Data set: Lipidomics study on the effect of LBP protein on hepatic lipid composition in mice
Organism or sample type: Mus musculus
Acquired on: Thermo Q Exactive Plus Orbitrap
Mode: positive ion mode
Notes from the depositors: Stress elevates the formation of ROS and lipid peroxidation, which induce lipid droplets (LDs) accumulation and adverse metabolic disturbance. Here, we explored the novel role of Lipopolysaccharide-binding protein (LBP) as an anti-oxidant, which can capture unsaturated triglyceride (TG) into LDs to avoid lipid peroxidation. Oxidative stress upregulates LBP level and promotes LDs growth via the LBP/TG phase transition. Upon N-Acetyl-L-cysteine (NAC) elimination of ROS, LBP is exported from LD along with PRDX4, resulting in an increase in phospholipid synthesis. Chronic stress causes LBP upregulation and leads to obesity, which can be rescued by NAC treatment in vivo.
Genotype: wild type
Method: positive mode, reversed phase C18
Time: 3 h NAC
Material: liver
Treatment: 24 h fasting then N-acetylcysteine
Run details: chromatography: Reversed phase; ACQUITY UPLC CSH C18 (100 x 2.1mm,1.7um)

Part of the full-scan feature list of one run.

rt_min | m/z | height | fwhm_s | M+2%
15.52 | 965.6999 | 2.6e6 | 7 | -
15.52 | 627.5347 | 1.8e6 | 16 | -
15.54 | 949.7232 | 1.5e7 | 7 | -
15.54 | 932.7675 | 1.2e7 | 7 | -
15.54 | 945.6582 | 9.5e6 | 6 | -
15.54 | 945.8835 | 9.0e6 | 4 | -
15.54 | 236.1964 | 8.9e6 | 6 | -
15.54 | 1000.8315 | 6.5e6 | 7 | -
15.54 | 236.4471 | 6.2e6 | 6 | -
15.54 | 985.7958 | 4.5e6 | 4 | -
15.54 | 949.7852 | 3.8e6 | 4 | -
15.54 | 928.7449 | 3.0e6 | 4 | -
15.56 | 930.7517 | 6.6e6 | 6 | -
15.56 | 1479.0082 | 2.1e6 | 14 | -
15.57 | 301.2283 | 9.0e6 | 12 | -
15.57 | 1496.0383 | 6.0e6 | 16 | -
15.57 | 938.7732 | 3.3e6 | 15 | -
15.57 | 1474.9775 | 2.1e6 | 19 | -
15.59 | 956.7696 | 5.4e6 | 7 | -
15.59 | 1040.8580 | 2.3e6 | 7 | -
15.61 | 242.1890 | 7.4e6 | 4 | -
15.61 | 1052.8619 | 7.1e6 | 4 | -
15.61 | 803.6904 | 7.0e6 | 4 | -
15.61 | 973.7248 | 6.3e6 | 4 | -
15.61 | 863.6912 | 5.6e6 | 5 | -
15.61 | 242.4399 | 5.0e6 | 4 | -
15.61 | 1038.8478 | 3.9e6 | 4 | -
15.61 | 523.4504 | 3.4e6 | 6 | -
15.61 | 1478.0072 | 2.1e6 | 19 | -
15.63 | 217.1813 | 9.6e6 | 7 | -
15.63 | 855.7241 | 7.1e6 | 5 | -
15.63 | 217.4321 | 6.1e6 | 7 | -
15.63 | 851.7101 | 3.3e6 | 5 | -
15.63 | 274.2734 | 2.4e6 | 43 | -
15.63 | 285.2208 | 1.8e6 | 7 | -
15.64 | 938.8193 | 1.2e7 | 6 | 28
15.64 | 873.6927 | 8.2e6 | 7 | 30
15.64 | 217.1879 | 4.2e6 | 7 | -
15.64 | 571.4711 | 2.5e6 | 5 | -
15.64 | 217.4386 | 2.3e6 | 6 | -
15.66 | 926.8144 | 8.4e6 | 6 | -
15.66 | 912.8023 | 7.8e6 | 4 | -
15.66 | 210.6774 | 4.9e6 | 4 | -
15.66 | 836.7321 | 4.0e6 | 6 | -
15.66 | 847.6777 | 3.6e6 | 5 | -
15.66 | 740.6762 | 2.8e6 | 4 | -
15.66 | 873.7584 | 2.5e6 | 6 | -
15.66 | 850.7833 | 2.0e6 | 4 | -
15.69 | 759.5719 | 1.3e6 | 8 | -
15.71 | 876.7999 | 1.0e7 | 5 | -
15.71 | 1016.8638 | 5.5e6 | 5 | -
15.71 | 862.7877 | 4.8e6 | 5 | -
15.73 | 975.8183 | 9.6e6 | 6 | -
15.73 | 951.7392 | 7.3e6 | 4 | -
15.73 | 1030.8770 | 6.0e6 | 5 | -
15.73 | 519.4395 | 4.9e6 | 4 | -
15.73 | 941.6972 | 4.2e6 | 7 | -
15.73 | 236.6994 | 2.6e6 | 6 | -
15.75 | 230.1960 | 1.4e7 | 5 | -
15.75 | 976.8290 | 1.3e7 | 5 | -
15.75 | 921.8796 | 1.1e7 | 4 | -
15.75 | 921.6623 | 1.0e7 | 5 | -
15.75 | 230.4467 | 8.8e6 | 5 | -
15.75 | 623.5032 | 7.2e6 | 7 | -
15.75 | 848.7636 | 6.0e6 | 4 | -
15.75 | 961.7942 | 6.0e6 | 5 | -
15.75 | 903.7416 | 5.6e6 | 7 | -
15.75 | 921.6834 | 5.4e6 | 4 | -
15.75 | 204.6775 | 3.7e6 | 6 | -
15.75 | 889.8052 | 3.3e6 | 6 | -
15.75 | 521.4553 | 3.1e6 | 5 | -
15.75 | 204.9285 | 2.5e6 | 4 | -
15.75 | 1696.4452 | 2.3e6 | 4 | -
15.75 | 204.6829 | 2.0e6 | 11 | -
15.76 | 862.7464 | 1.1e7 | 5 | -
15.76 | 902.8154 | 1.0e7 | 7 | -
15.76 | 892.7916 | 5.3e6 | 15 | -
15.76 | 823.6760 | 3.5e6 | 4 | -
15.79 | 223.9358 | 7.2e6 | 5 | -
15.79 | 1022.8170 | 6.2e6 | 7 | 43
15.79 | 1472.0387 | 6.2e6 | 8 | -
15.79 | 958.7828 | 4.4e6 | 7 | -
15.79 | 1028.8632 | 4.3e6 | 4 | -
15.80 | 928.8301 | 1.5e7 | 7 | -
15.80 | 547.4711 | 1.3e7 | 6 | -
15.80 | 211.4320 | 9.5e6 | 6 | -
15.80 | 849.6922 | 6.5e6 | 6 | -
15.80 | 211.1875 | 6.2e6 | 8 | -
15.80 | 236.1887 | 5.7e6 | 3 | -
15.80 | 211.4382 | 3.7e6 | 8 | -
15.80 | 1671.4390 | 3.6e6 | 4 | -
15.80 | 1673.4419 | 2.6e6 | 4 | -
15.80 | 1722.4564 | 2.4e6 | 7 | -
15.80 | 242.6931 | 2.4e6 | 4 | -
15.80 | 918.8041 | 2.1e6 | 9 | -
15.82 | 914.8172 | 1.2e7 | 6 | -
15.82 | 854.7299 | 4.9e6 | 16 | -
15.82 | 1697.4523 | 4.4e6 | 5 | -
15.84 | 217.9356 | 1.4e7 | 9 | -
15.84 | 875.7081 | 1.3e7 | 5 | -
15.84 | 217.6916 | 1.2e7 | 13 | -
15.84 | 217.9422 | 7.6e6 | 9 | -
15.84 | 871.8554 | 7.4e6 | 11 | -
15.86 | 1723.4703 | 5.1e6 | 13 | 88
15.87 | 1276.3506 | 1.1e7 | 4 | -
15.87 | 938.8027 | 4.7e6 | 5 | -
15.89 | 888.7635 | 1.0e7 | 6 | -
15.89 | 897.2583 | 7.8e6 | 4 | -
15.89 | 952.8295 | 7.8e6 | 5 | -
15.89 | 1775.5006 | 6.6e6 | 6 | -
15.89 | 1749.4877 | 6.5e6 | 6 | 68
15.89 | 917.6990 | 3.1e6 | 4 | -
15.91 | 218.1927 | 2.7e6 | 13 | -
15.93 | 597.4875 | 8.6e6 | 8 | -
15.94 | 921.6620 | 1.5e7 | 4 | -
15.94 | 230.4465 | 1.4e7 | 5 | -
15.94 | 921.8783 | 1.4e7 | 4 | -
15.94 | 990.8477 | 1.3e7 | 4 | -
15.94 | 925.7254 | 1.1e7 | 10 | -
15.94 | 903.7366 | 7.1e6 | 8 | -
15.94 | 236.6997 | 6.8e6 | 7 | -
15.94 | 623.5028 | 5.7e6 | 4 | -
15.94 | 647.5027 | 5.7e6 | 4 | -
15.94 | 236.9505 | 4.8e6 | 7 | -
15.96 | 236.6924 | 1.2e7 | 8 | -
15.96 | 236.9431 | 8.9e6 | 7 | -
15.96 | 1030.8783 | 6.5e6 | 10 | -
15.96 | 1016.8621 | 4.6e6 | 11 | -
15.98 | 870.8524 | 1.0e7 | 6 | -
15.98 | 871.8349 | 5.1e6 | 9 | -
15.98 | 915.7793 | 2.9e6 | 13 | -
16.00 | 853.7269 | 6.1e6 | 15 | -
16.00 | 877.7145 | 2.9e6 | 4 | -
16.00 | 894.8032 | 2.6e6 | 4 | -
16.02 | 951.7417 | 5.3e6 | 10 | -
16.02 | 1471.0320 | 4.7e6 | 8 | -
16.02 | 877.8031 | 2.6e6 | 6 | -
16.02 | 782.5678 | 1.9e6 | 4 | -
16.02 | 941.6970 | 1.7e6 | 8 | -
16.04 | 889.7662 | 6.4e6 | 4 | -
16.04 | 914.7762 | 4.9e6 | 13 | -
16.04 | 959.7887 | 4.3e6 | 4 | -
16.04 | 842.7227 | 3.1e6 | 6 | -
16.05 | 942.8447 | 1.2e7 | 5 | -
16.05 | 928.8293 | 1.0e7 | 5 | -
16.05 | 214.6854 | 7.1e6 | 4 | -
16.05 | 863.7084 | 3.9e6 | 4 | -
16.05 | 878.8134 | 3.4e6 | 9 | -
16.05 | 1469.0150 | 2.7e6 | 8 | -
16.05 | 211.1816 | 2.5e6 | 4 | -
16.05 | 214.6915 | 2.4e6 | 4 | -
16.05 | 274.2733 | 2.3e6 | 8 | -
16.05 | 270.2295 | 1.8e6 | 8 | -
16.07 | 912.7979 | 1.3e7 | 5 | -
16.07 | 1032.8929 | 6.9e6 | 5 | -
16.07 | 1018.8780 | 5.5e6 | 7 | -
16.07 | 953.7522 | 4.1e6 | 8 | -
16.07 | 237.4474 | 3.6e6 | 6 | -
16.09 | 237.1963 | 5.3e6 | 7 | -
16.09 | 237.2036 | 3.0e6 | 6 | -
16.11 | 224.4466 | 1.2e7 | 6 | -
16.11 | 992.8640 | 1.1e7 | 6 | 32
16.11 | 230.9506 | 9.8e6 | 6 | -
16.12 | 966.8478 | 1.5e7 | 11 | -
16.12 | 1352.3680 | 1.2e7 | 4 | -
16.12 | 301.2235 | 9.7e6 | 8 | -
16.12 | 879.7424 | 8.7e6 | 5 | -
16.12 | 623.5031 | 8.6e6 | 5 | -
16.12 | 905.7582 | 8.1e6 | 5 | -
16.12 | 1776.5076 | 4.4e6 | 5 | -
16.12 | 625.5173 | 3.6e6 | 6 | -
16.14 | 1006.8786 | 1.5e7 | 7 | 29
16.14 | 901.7238 | 1.4e7 | 13 | -
16.14 | 927.7388 | 1.2e7 | 6 | -
16.14 | 1350.3708 | 9.4e6 | 4 | -
16.14 | 963.8110 | 4.7e6 | 6 | -
16.17 | 205.1815 | 1.1e7 | 4 | -
16.19 | 916.8325 | 1.3e7 | 4 | -
16.19 | 211.9423 | 8.6e6 | 4 | -
16.23 | 873.6918 | 1.3e7 | 8 | -
16.24 | 877.7229 | 1.3e7 | 8 | -
16.24 | 873.2294 | 6.2e6 | 9 | -
16.26 | 602.5220 | 1.2e7 | 9 | -
16.26 | 899.8904 | 9.7e6 | 9 | -
16.26 | 224.9503 | 8.7e6 | 10 | -
16.26 | 872.2956 | 6.3e6 | 8 | -
16.28 | 269.2257 | 1.2e7 | 13 | -
16.28 | 881.7552 | 9.1e6 | 9 | -
16.30 | 846.8010 | 3.3e6 | 9 | -
16.31 | 230.9434 | 1.3e7 | 4 | -
16.31 | 1006.8769 | 7.5e6 | 5 | -
16.31 | 224.1890 | 6.5e6 | 4 | -
16.31 | 927.7384 | 5.6e6 | 5 | -
16.31 | 301.2214 | 5.5e6 | 5 | -
16.31 | 981.8654 | 4.0e6 | 13 | -
16.31 | 274.2735 | 2.4e6 | 15 | -
16.33 | 992.8627 | 5.4e6 | 6 | -
16.35 | 808.7379 | 9.6e6 | 4 | -
16.35 | 237.1966 | 4.7e6 | 8 | -
16.37 | 800.7473 | 5.3e6 | 6 | -
16.37 | 237.4542 | 2.4e6 | 6 | -
16.39 | 944.8598 | 1.2e7 | 6 | -
16.39 | 931.8482 | 5.3e6 | 4 | -
16.39 | 1715.5021 | 5.2e6 | 3 | -
16.39 | 953.7551 | 4.0e6 | 6 | -
16.40 | 215.1893 | 8.0e6 | 4 | -
16.40 | 561.4866 | 4.2e6 | 6 | -
16.40 | 651.5346 | 3.7e6 | 5 | -
16.40 | 908.7746 | 3.4e6 | 14 | -
16.40 | 627.5350 | 2.7e6 | 8 | -
16.42 | 1000.8308 | 1.0e7 | 11 | -
16.42 | 237.7004 | 5.9e6 | 5 | -
16.42 | 1034.9085 | 4.2e6 | 7 | -
16.42 | 1020.8938 | 4.1e6 | 7 | -
16.42 | 237.9514 | 4.0e6 | 7 | -
16.42 | 1010.8994 | 3.2e6 | 7 | -
16.42 | 955.7712 | 3.1e6 | 7 | -
16.44 | 994.8776 | 1.1e7 | 8 | 47
16.44 | 221.6931 | 7.6e6 | 5 | -
16.44 | 589.5187 | 5.7e6 | 5 | -
16.44 | 925.9114 | 5.1e6 | 7 | -
16.44 | 221.9443 | 4.9e6 | 5 | -
16.44 | 1741.5135 | 3.4e6 | 5 | -
16.44 | 1768.5369 | 3.3e6 | 5 | -
16.44 | 1026.8468 | 2.1e6 | 9 | -
16.46 | 968.8625 | 1.4e7 | 5 | -
16.46 | 903.7385 | 1.3e7 | 5 | -
16.46 | 231.4473 | 1.2e7 | 8 | -
16.46 | 625.5186 | 7.7e6 | 5 | -
16.46 | 907.7723 | 6.4e6 | 8 | -
16.46 | 925.6928 | 6.3e6 | 5 | -
16.46 | 1780.5377 | 5.3e6 | 7 | -
16.46 | 231.4547 | 4.3e6 | 8 | -
16.46 | 925.7142 | 3.5e6 | 5 | -
16.48 | 1008.8943 | 1.2e7 | 8 | -
16.48 | 954.8375 | 1.1e7 | 10 | -
16.48 | 231.2038 | 6.7e6 | 11 | -
16.49 | 962.8158 | 1.3e7 | 6 | 41
16.49 | 929.7545 | 8.3e6 | 12 | 28
16.49 | 1002.8432 | 6.1e6 | 6 | -
16.49 | 894.7532 | 3.5e6 | 13 | -
16.51 | 1730.5229 | 6.8e6 | 3 | -
16.51 | 1704.5052 | 3.9e6 | 7 | -
16.52 | 212.1888 | 1.5e7 | 7 | -
16.52 | 212.4397 | 8.3e6 | 6 | -
16.52 | 853.7247 | 4.6e6 | 18 | -
16.54 | 879.7410 | 1.1e7 | 18 | -
16.54 | 301.2276 | 9.8e6 | 26 | -
16.54 | 212.1953 | 9.3e6 | 7 | -
16.54 | 212.4458 | 4.7e6 | 12 | -
16.56 | 301.2226 | 1.3e7 | 14 | -
16.56 | 857.7597 | 1.3e7 | 8 | 32
16.56 | 551.5023 | 1.0e7 | 10 | -
16.56 | 301.2327 | 4.7e6 | 17 | -
16.56 | 776.7473 | 3.2e6 | 13 | -
16.58 | 875.2572 | 5.3e6 | 12 | -
16.60 | 984.8959 | 1.5e7 | 11 | -
16.62 | 225.2033 | 1.5e7 | 9 | -
16.62 | 970.8809 | 1.1e7 | 11 | -
16.62 | 225.4540 | 9.9e6 | 9 | -
16.64 | 905.7535 | 1.2e7 | 8 | -
16.64 | 883.7708 | 8.5e6 | 8 | -
16.64 | 599.5033 | 8.3e6 | 5 | -
16.64 | 1066.8794 | 6.7e6 | 4 | -
16.64 | 1783.5646 | 3.9e6 | 8 | -
16.67 | 894.7538 | 1.4e7 | 5 | -
16.67 | 948.7976 | 1.2e7 | 5 | -
16.67 | 946.7847 | 9.8e6 | 3 | -
16.67 | 806.5673 | 8.5e6 | 6 | -
16.67 | 844.7353 | 6.7e6 | 4 | -
16.67 | 523.4501 | 3.9e6 | 12 | -
16.67 | 663.4522 | 3.4e6 | 7 | -
16.69 | 939.8190 | 1.2e7 | 13 | -
16.69 | 880.7416 | 7.4e6 | 17 | -
16.69 | 1002.8486 | 5.3e6 | 8 | -
16.69 | 1008.8908 | 1.7e6 | 7 | -
16.71 | 810.7532 | 1.2e7 | 4 | -
16.71 | 1573.4261 | 7.8e6 | 3 | 92
16.71 | 1719.5341 | 4.1e6 | 6 | -
16.71 | 909.7935 | 2.9e6 | 5 | -
16.71 | 238.4553 | 2.2e6 | 6 | -
16.72 | 1745.5478 | 3.1e6 | 6 | 106
16.72 | 238.2043 | 2.3e6 | 7 | -
16.74 | 222.1964 | 1.2e7 | 5 | -
16.74 | 589.5187 | 1.0e7 | 5 | -
16.74 | 222.4473 | 7.4e6 | 5 | -
16.74 | 222.2033 | 6.9e6 | 5 | -
16.74 | 215.6929 | 5.6e6 | 6 | -
16.74 | 222.4540 | 4.2e6 | 6 | -
16.74 | 565.5177 | 3.6e6 | 4 | -
16.74 | 215.9439 | 3.5e6 | 6 | -
16.74 | 215.6992 | 3.2e6 | 6 | -
16.74 | 228.7007 | 2.5e6 | 5 | -
16.75 | 893.7545 | 1.0e7 | 4 | -
16.75 | 886.8560 | 8.2e6 | 5 | -
16.75 | 591.5342 | 7.1e6 | 5 | -
16.75 | 858.7903 | 5.2e6 | 4 | -
16.75 | 867.7412 | 5.1e6 | 7 | -
16.75 | 957.7861 | 3.2e6 | 6 | -
16.75 | 919.7684 | 2.7e6 | 5 | -
16.77 | 940.8288 | 1.4e7 | 8 | -
16.77 | 1004.8631 | 6.5e6 | 6 | 38
16.77 | 1036.9253 | 3.9e6 | 6 | -
16.77 | 1771.5697 | 2.3e6 | 5 | -
16.79 | 908.8049 | 1.3e7 | 4 | -
16.79 | 931.7720 | 9.9e6 | 4 | -
16.79 | 269.2258 | 9.1e6 | 6 | -
16.79 | 996.8941 | 8.9e6 | 4 | -
16.79 | 982.8753 | 6.5e6 | 4 | -
16.79 | 934.8191 | 6.5e6 | 5 | -
16.79 | 231.7074 | 5.3e6 | 10 | -
16.79 | 957.8615 | 4.7e6 | 4 | -
16.79 | 998.9084 | 4.3e6 | 5 | -
16.79 | 231.9579 | 3.9e6 | 10 | -
16.79 | 524.4536 | 1.6e6 | 8 | -
16.81 | 231.7004 | 1.4e7 | 4 | -
16.81 | 1010.9108 | 1.3e7 | 4 | -
16.81 | 231.9511 | 8.5e6 | 4 | -
16.81 | 964.8317 | 7.0e6 | 7 | -
16.81 | 882.7911 | 5.6e6 | 6 | -
16.81 | 967.8440 | 4.3e6 | 5 | -
16.81 | 966.8419 | 3.8e6 | 5 | -
16.84 | 876.3269 | 6.0e6 | 8 | -
16.84 | 855.7373 | 4.2e6 | 4 | -
16.85 | 1683.5348 | 1.3e7 | 4 | -
16.85 | 212.6926 | 1.1e7 | 5 | -
16.85 | 212.6991 | 8.1e6 | 5 | -
16.85 | 212.9436 | 6.7e6 | 5 | -
16.85 | 881.8127 | 5.5e6 | 6 | -
16.85 | 212.9498 | 5.1e6 | 7 | -
16.85 | 877.3281 | 4.0e6 | 6 | -
16.85 | 859.7724 | 3.8e6 | 7 | -
16.87 | 629.5508 | 6.7e6 | 5 | -
16.87 | 936.8819 | 3.8e6 | 12 | -
16.87 | 877.2517 | 2.7e6 | 7 | -
16.87 | 902.3149 | 2.5e6 | 5 | -
16.89 | 225.7073 | 1.3e7 | 8 | -
16.89 | 225.9581 | 9.2e6 | 7 | -
16.89 | 232.4553 | 3.0e6 | 7 | -
16.91 | 605.5498 | 1.3e7 | 4 | -
16.91 | 910.8208 | 9.3e6 | 14 | -
16.91 | 804.7802 | 6.3e6 | 9 | -
16.91 | 1787.5929 | 3.6e6 | 9 | -
16.93 | 972.8928 | 1.2e7 | 21 | -
16.93 | 884.8041 | 1.1e7 | 4 | -
16.93 | 966.8479 | 3.6e6 | 10 | -
16.94 | 907.7722 | 8.7e6 | 15 | -
16.94 | 1004.8613 | 5.3e6 | 7 | -
16.97 | 881.7543 | 1.2e7 | 17 | -
16.97 | 1723.4581 | 5.8e6 | 5 | -
16.97 | 1012.9267 | 4.1e6 | 8 | -
16.97 | 758.5690 | 3.4e6 | 7 | -
16.97 | 947.7906 | 3.1e6 | 4 | -
16.97 | 945.7737 | 2.5e6 | 6 | -
16.97 | 782.5668 | 2.0e6 | 9 | -
16.97 | 218.6934 | 1.5e6 | 10 | -
16.99 | 808.7719 | 3.5e6 | 4 | -
16.99 | 285.2207 | 1.1e6 | 5 | -
17.01 | 934.8773 | 1.3e7 | 8 | -
17.01 | 948.8877 | 1.0e7 | 7 | -
17.01 | 591.5336 | 8.4e6 | 4 | -
17.01 | 222.7004 | 5.4e6 | 5 | -
17.01 | 1749.5811 | 4.3e6 | 4 | 99
17.01 | 1724.5727 | 4.1e6 | 4 | -
17.01 | 222.9512 | 3.4e6 | 5 | -
17.01 | 1776.5961 | 2.9e6 | 4 | -
17.01 | 565.5176 | 2.9e6 | 5 | -
17.01 | 222.7073 | 2.5e6 | 4 | -
17.01 | 222.9578 | 1.7e6 | 5 | -
17.01 | 959.7990 | 1.7e6 | 6 | -
17.01 | 1024.9220 | 1.6e6 | 7 | -
17.01 | 1032.8898 | 1.3e6 | 7 | -
17.03 | 944.8586 | 1.5e7 | 6 | -
17.03 | 974.9076 | 1.2e7 | 5 | -
17.03 | 1006.8769 | 5.8e6 | 10 | -
17.03 | 911.8239 | 5.6e6 | 7 | -
17.03 | 1000.9267 | 5.3e6 | 6 | -
17.03 | 587.5390 | 3.3e6 | 3 | -
17.03 | 563.5383 | 3.0e6 | 8 | -
17.03 | 617.5501 | 2.9e6 | 6 | -
17.03 | 775.7513 | 2.9e6 | 4 | -
17.03 | 984.8879 | 2.7e6 | 8 | -
17.03 | 229.2043 | 2.5e6 | 6 | -
17.03 | 267.2100 | 1.7e6 | 9 | -
17.03 | 636.5546 | 1.1e6 | 6 | -
17.05 | 895.7706 | 6.9e6 | 5 | -
17.05 | 968.8602 | 5.8e6 | 4 | 56
17.05 | 766.7625 | 5.6e6 | 6 | -
17.05 | 792.7785 | 5.5e6 | 5 | -
17.05 | 749.7363 | 4.7e6 | 4 | -
17.05 | 1177.0063 | 2.6e6 | 7 | -
17.05 | 229.4555 | 1.8e6 | 5 | -
17.05 | 210.0789 | 1.2e6 | 10 | -
17.05 | 302.3043 | 8.5e5 | 6 | -
17.06 | 882.7591 | 7.1e6 | 17 | -
17.06 | 511.4710 | 5.3e6 | 4 | -
17.06 | 1150.9913 | 4.3e6 | 6 | -
17.06 | 855.7389 | 3.6e6 | 9 | -
17.06 | 1124.9788 | 3.5e6 | 8 | -
17.06 | 523.4501 | 3.0e6 | 24 | -
